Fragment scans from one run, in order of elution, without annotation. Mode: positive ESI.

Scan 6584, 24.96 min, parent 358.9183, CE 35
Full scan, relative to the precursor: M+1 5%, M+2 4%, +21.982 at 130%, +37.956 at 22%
	(128.9536;1000)
	(146.9257;195)
	(340.8820;164)
	(234.9177;55)
	(144.9273;37)

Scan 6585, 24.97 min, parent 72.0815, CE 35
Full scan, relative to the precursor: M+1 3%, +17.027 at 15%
	(72.0815;1000)
	(55.0551;245)
	(57.0581;93)
	(56.0503;9)
	(53.0394;8)

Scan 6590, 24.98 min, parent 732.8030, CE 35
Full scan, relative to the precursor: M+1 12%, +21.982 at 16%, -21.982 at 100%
	(502.8134;1000)
	(144.9276;767)
	(462.8209;296)
	(128.9538;295)
	(94.9302;193)
	(213.8729;141)
	(160.9018;57)
	(78.9564;56)
	(213.8599;55)
	(356.8565;50)
	(546.7944;49)
	(446.8477;43)
	(138.9197;40)
	(520.8232;34)
	(480.8327;28)
	(301.9757;25)
	(162.8995;20)

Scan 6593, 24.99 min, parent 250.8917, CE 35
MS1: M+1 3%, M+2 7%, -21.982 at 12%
	(144.9275;1000)
	(128.9537;68)

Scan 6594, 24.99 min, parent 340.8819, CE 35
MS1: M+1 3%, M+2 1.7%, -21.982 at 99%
	(128.9537;1000)
	(340.8820;120)
	(234.9178;82)

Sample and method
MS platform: Q Exactive
Study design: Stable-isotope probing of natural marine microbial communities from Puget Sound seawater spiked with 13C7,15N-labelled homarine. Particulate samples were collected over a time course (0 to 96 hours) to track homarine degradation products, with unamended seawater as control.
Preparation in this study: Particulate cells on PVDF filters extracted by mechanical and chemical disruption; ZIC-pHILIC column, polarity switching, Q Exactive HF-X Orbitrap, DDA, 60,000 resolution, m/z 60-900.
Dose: 90 nM
Treatment: 13C7,15N-labelled homarine
Setting: Puget Sound seawater, 8 m depth, summer
Time: 12 hours
Material: marine particulate matter on filter
Latitude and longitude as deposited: 48.15 N, 123.01 W
Method: HILIC positive mode DDA
Study: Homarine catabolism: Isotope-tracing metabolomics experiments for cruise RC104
